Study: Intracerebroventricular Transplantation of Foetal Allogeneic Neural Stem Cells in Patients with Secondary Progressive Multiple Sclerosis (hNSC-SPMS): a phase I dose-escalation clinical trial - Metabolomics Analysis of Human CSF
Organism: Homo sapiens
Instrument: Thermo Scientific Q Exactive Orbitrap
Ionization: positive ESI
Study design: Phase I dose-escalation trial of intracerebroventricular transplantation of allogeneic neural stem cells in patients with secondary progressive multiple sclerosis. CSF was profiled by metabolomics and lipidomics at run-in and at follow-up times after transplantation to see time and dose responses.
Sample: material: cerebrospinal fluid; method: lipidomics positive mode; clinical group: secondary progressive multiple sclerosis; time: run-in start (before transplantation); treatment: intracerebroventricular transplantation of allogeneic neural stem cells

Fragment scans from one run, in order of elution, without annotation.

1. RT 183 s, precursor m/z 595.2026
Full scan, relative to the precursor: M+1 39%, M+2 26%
ProductMz|relative abundance
56.970|662
59.061|980
113.944|744
143.000|1000
203.252|710
249.787|866
256.795|969
290.294|771
501.653|837

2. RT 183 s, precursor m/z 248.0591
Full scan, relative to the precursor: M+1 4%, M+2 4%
ProductMz|relative abundance
62.876|637
100.254|670
195.272|815
198.321|813
225.044|1000

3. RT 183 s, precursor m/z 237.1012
ProductMz|relative abundance
104.062|823
104.068|1000
127.942|863
135.032|899
135.869|766
204.003|927

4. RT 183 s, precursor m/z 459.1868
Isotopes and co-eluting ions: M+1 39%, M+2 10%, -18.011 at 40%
ProductMz|relative abundance
50.303|870
52.778|1000

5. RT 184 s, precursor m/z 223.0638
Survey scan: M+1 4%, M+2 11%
ProductMz|relative abundance
63.924|69
75.033|75
128.945|83
132.080|90
144.013|85
207.033|151
223.064|1000

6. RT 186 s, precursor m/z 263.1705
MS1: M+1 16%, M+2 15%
ProductMz|relative abundance
63.023|19
101.009|71
119.019|1000
137.030|595
143.057|33
145.146|22
161.041|297
161.066|892
179.052|169
179.076|812
203.114|46

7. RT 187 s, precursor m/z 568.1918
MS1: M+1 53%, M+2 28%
ProductMz|relative abundance
65.904|779
194.915|916
227.945|891
263.791|910
463.301|1000

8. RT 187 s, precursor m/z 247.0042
ProductMz|relative abundance
54.919|254
104.993|1000
121.994|393
124.087|687
130.823|263
140.004|761
163.020|554
199.883|275
205.988|609

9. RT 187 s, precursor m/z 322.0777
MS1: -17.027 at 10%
ProductMz|relative abundance
59.919|243
60.067|278
132.017|296
150.069|310
202.104|303
299.062|1000

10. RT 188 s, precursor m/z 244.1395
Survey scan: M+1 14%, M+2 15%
ProductMz|relative abundance
57.890|15
69.017|15
87.892|18
101.009|76
119.019|1000
124.024|26
137.030|668
142.035|572
160.045|292
161.041|58
161.066|866
179.051|64
179.076|696
184.082|50
202.092|22

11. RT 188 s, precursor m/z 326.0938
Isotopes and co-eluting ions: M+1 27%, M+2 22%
ProductMz|relative abundance
57.032|103
98.894|130
171.936|144
261.030|1000
278.308|168
287.715|159

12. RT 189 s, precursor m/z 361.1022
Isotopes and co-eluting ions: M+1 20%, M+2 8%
ProductMz|relative abundance
64.018|113
104.988|118
198.080|151
258.996|279
277.007|1000

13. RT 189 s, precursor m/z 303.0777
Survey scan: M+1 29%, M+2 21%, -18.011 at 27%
ProductMz|relative abundance
64.096|414
69.413|407
77.063|435
220.384|470
230.513|473
261.031|1000

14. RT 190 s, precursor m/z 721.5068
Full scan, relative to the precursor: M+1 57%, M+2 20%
ProductMz|relative abundance
59.061|1000
63.057|539
69.889|604
82.905|581
113.085|659
190.815|657
235.129|648
280.912|614
322.325|711
588.262|830

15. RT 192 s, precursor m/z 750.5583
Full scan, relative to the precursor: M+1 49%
ProductMz|relative abundance
53.382|361
65.850|359
66.723|460
83.266|416
88.113|1000
142.471|418
404.249|465
491.648|557
628.766|537

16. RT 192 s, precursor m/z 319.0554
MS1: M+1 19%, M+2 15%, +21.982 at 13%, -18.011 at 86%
ProductMz|relative abundance
63.072|667
85.952|923
152.114|1000
158.017|953

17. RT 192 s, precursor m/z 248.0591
ProductMz|relative abundance
54.519|221
86.134|288
88.739|256
94.544|252
190.419|252
194.529|266
225.042|1000
234.386|277

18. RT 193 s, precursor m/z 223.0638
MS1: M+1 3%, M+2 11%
ProductMz|relative abundance
84.067|88
91.058|123
197.174|105
207.033|146
223.064|1000

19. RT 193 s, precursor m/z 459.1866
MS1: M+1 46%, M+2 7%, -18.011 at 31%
ProductMz|relative abundance
72.934|506
100.881|522
183.999|571
399.165|1000
409.170|591

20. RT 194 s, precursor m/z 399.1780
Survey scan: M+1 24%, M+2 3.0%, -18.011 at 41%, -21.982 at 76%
ProductMz|relative abundance
87.032|428
186.178|521
342.343|451
399.176|1000

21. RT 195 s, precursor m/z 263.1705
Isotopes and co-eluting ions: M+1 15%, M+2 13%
ProductMz|relative abundance
50.916|21
82.018|20
101.009|80
104.993|54
119.019|1000
119.961|23
137.029|594
161.040|281
161.066|858
179.052|161
179.076|732
203.113|45

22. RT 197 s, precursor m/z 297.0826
ProductMz|relative abundance
65.057|69
70.079|70
91.058|184
131.175|71
153.891|78
155.988|84
193.081|72
225.042|95
239.929|78
256.263|233
266.999|177
281.053|186
283.030|1000
285.014|91

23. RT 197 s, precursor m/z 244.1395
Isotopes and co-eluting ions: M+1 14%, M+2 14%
ProductMz|relative abundance
92.070|22
101.009|84
119.019|1000
119.961|23
124.024|29
137.030|722
142.035|547
160.045|287
161.041|74
161.066|707
179.051|62
179.076|661
184.082|27

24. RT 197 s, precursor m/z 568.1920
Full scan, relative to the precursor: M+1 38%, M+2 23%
ProductMz|relative abundance
56.455|934
69.437|867
98.678|915
141.629|1000
159.773|777
223.813|792
341.924|860
467.755|895

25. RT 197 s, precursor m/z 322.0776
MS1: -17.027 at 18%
ProductMz|relative abundance
54.213|234
54.347|218
57.662|237
62.496|224
68.811|216
74.337|228
78.233|223
111.787|299
117.403|249
157.750|260
203.444|295
206.602|297
221.787|249
299.061|1000

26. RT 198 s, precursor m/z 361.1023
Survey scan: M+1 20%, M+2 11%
ProductMz|relative abundance
138.054|182
258.998|291
277.008|1000
333.324|257

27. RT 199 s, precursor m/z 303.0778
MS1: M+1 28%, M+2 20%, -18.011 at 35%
ProductMz|relative abundance
66.602|854
99.688|1000
156.235|955

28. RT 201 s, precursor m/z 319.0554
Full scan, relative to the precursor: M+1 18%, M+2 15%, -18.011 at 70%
ProductMz|relative abundance
88.370|728
177.150|837
184.017|1000
245.365|858

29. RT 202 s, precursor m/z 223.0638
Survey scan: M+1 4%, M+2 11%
ProductMz|relative abundance
91.058|121
138.989|114
207.034|203
223.063|1000

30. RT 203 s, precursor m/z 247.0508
ProductMz|relative abundance
51.027|281
51.068|251
99.937|298
104.993|555
124.087|676
140.004|810
146.038|364
152.141|323
163.021|311
168.040|288
182.028|353
182.050|416
205.003|380
205.988|1000

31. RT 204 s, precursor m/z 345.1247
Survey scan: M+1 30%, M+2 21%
ProductMz|relative abundance
50.946|47
171.991|64
243.022|79
261.031|1000
285.299|74

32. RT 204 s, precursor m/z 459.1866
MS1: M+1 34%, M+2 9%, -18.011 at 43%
ProductMz|relative abundance
92.890|968
131.986|833
285.060|804
338.799|1000
348.401|862

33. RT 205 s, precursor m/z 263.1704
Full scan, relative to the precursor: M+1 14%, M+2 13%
ProductMz|relative abundance
51.015|25
101.009|45
119.019|1000
137.030|652
160.046|40
161.040|355
161.066|890
179.051|233
179.076|792
203.113|45
212.759|35
257.816|42

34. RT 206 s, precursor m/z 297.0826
ProductMz|relative abundance
72.912|84
87.107|88
91.058|236
124.148|87
152.840|104
225.044|205
256.263|302
256.872|96
266.999|294
281.051|345
283.030|1000

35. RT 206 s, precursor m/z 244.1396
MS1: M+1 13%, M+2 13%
ProductMz|relative abundance
62.886|27
67.965|27
101.009|75
101.015|29
119.019|1000
124.025|36
137.030|641
142.035|575
143.056|33
160.046|257
161.041|104
161.066|731
170.157|35
179.052|71
179.076|616
202.093|49

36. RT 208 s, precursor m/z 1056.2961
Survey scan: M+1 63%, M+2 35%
ProductMz|relative abundance
95.864|795
107.012|790
116.994|899
209.818|876
217.198|811
236.034|779
498.661|886
509.315|1000
535.808|978

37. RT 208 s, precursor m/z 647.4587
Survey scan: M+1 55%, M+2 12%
ProductMz|relative abundance
86.989|535
94.010|629
114.991|646
184.890|582
226.999|656
247.240|893
322.885|661
370.674|620
433.349|680
476.570|671
647.456|1000

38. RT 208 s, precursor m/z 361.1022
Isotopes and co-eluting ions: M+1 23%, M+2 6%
ProductMz|relative abundance
61.478|198
78.651|208
140.216|260
192.257|267
277.008|1000
309.138|267

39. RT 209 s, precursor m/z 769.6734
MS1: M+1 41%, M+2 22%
ProductMz|relative abundance
61.061|635
162.924|755
173.984|778
223.061|757
253.212|904
662.386|855
707.978|941
730.507|812
745.763|1000

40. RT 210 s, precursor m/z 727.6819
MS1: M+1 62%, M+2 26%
ProductMz|relative abundance
71.926|417
74.888|434
78.108|459
123.876|560
139.993|527
171.014|1000
246.145|521
416.073|646

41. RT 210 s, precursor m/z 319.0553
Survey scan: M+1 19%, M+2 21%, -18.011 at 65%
ProductMz|relative abundance
55.167|720
67.184|725
91.744|1000
107.420|785
186.953|803
209.539|790
221.800|814

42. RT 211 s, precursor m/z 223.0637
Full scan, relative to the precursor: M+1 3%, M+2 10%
ProductMz|relative abundance
55.102|134
55.174|144
69.606|144
73.221|129
91.058|158
98.643|132
108.683|131
223.064|1000

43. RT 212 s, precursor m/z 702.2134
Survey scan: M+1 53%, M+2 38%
ProductMz|relative abundance
91.058|851
139.027|673
353.295|747
648.291|752
664.437|985
687.983|1000

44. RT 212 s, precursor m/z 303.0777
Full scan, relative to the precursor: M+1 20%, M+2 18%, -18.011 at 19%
ProductMz|relative abundance
51.772|728
58.541|794
62.229|852
67.125|1000
67.925|824
91.998|973
251.158|953

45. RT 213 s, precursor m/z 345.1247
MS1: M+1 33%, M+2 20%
ProductMz|relative abundance
65.809|100
69.298|104
69.302|105
83.887|120
112.400|118
261.030|1000
265.650|137
279.554|123
337.566|128

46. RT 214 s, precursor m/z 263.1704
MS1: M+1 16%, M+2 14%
ProductMz|relative abundance
70.085|43
101.009|59
119.019|993
137.029|705
160.045|81
161.040|381
161.066|1000
178.056|48
179.050|348
179.076|878
187.165|53
221.122|73
228.247|53

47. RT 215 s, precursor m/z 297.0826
ProductMz|relative abundance
50.954|105
85.908|81
91.058|292
165.098|116
248.266|94
256.263|520
265.018|105
266.998|251
281.050|221
283.030|1000

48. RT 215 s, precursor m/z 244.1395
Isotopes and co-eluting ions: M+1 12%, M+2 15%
ProductMz|relative abundance
119.019|1000
137.030|676
142.035|632
160.046|256
161.041|137
161.066|840
179.052|69
179.076|648

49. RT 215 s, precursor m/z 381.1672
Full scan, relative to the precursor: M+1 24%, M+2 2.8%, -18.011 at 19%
ProductMz|relative abundance
89.013|665
197.804|679
287.827|1000
369.029|726
381.166|801

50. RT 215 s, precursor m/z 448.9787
ProductMz|relative abundance
79.092|681
132.050|737
206.218|780
345.193|1000

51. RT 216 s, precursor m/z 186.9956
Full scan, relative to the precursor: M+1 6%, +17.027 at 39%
ProductMz|relative abundance
64.005|260
102.010|291
104.993|1000
140.004|329
150.182|322
163.976|406
166.892|291

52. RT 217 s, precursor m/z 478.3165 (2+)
ProductMz|relative abundance
53.982|87
61.311|88
78.702|95
90.972|85
133.050|95
135.081|413
178.107|120
202.500|103
209.118|1000
246.065|93
251.165|353
268.172|103
299.254|102
376.646|94
496.339|102

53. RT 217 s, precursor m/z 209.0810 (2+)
ProductMz|relative abundance
57.034|14
75.045|13
107.049|71
135.080|1000
149.023|293
149.044|11
167.034|13
167.055|170
169.035|13

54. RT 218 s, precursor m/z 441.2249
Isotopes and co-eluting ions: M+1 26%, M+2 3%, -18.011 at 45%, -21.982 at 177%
ProductMz|relative abundance
81.938|371
108.026|421
302.090|423
441.223|1000

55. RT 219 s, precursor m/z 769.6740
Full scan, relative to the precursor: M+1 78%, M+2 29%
ProductMz|relative abundance
267.884|754
305.886|699
350.845|847
353.097|801
475.561|1000

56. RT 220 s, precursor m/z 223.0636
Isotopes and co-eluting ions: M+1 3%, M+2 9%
ProductMz|relative abundance
153.045|139
175.843|149
207.033|249
223.064|1000

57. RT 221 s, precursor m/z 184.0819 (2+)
ProductMz|relative abundance
59.089|38
66.798|32
71.546|35
79.578|43
101.009|70
109.827|35
117.123|44
119.019|1000
124.112|49
137.030|685
142.035|407
148.781|36
160.045|158
161.041|77
161.066|139
179.053|72
179.076|62

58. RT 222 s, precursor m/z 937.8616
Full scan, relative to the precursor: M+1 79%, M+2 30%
ProductMz|relative abundance
83.205|684
88.466|859
102.339|777
193.951|829
213.034|810
291.660|1000

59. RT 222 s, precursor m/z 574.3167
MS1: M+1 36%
ProductMz|relative abundance
50.937|715
83.918|878
116.006|1000
230.225|955

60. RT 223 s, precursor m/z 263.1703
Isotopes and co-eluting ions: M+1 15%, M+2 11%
ProductMz|relative abundance
67.970|87
101.950|96
119.019|890
129.053|97
137.030|798
161.039|536
161.066|1000
179.051|190
179.076|915

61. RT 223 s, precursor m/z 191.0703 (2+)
ProductMz|relative abundance
55.596|16
58.271|20
71.329|19
73.431|20
77.698|23
80.744|21
107.050|63
135.080|239
149.023|1000
162.591|25
165.953|28
167.055|189
169.034|24

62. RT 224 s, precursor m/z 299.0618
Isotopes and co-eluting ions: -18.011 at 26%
ProductMz|relative abundance
50.970|177
76.047|211
100.117|222
114.133|210
183.984|266
225.127|621
251.984|241
288.943|269
299.062|1000

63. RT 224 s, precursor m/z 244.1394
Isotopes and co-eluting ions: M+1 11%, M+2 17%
ProductMz|relative abundance
53.929|83
93.923|117
119.019|1000
137.030|691
142.035|684
149.940|93
160.046|294
161.041|159
161.066|643
179.076|779
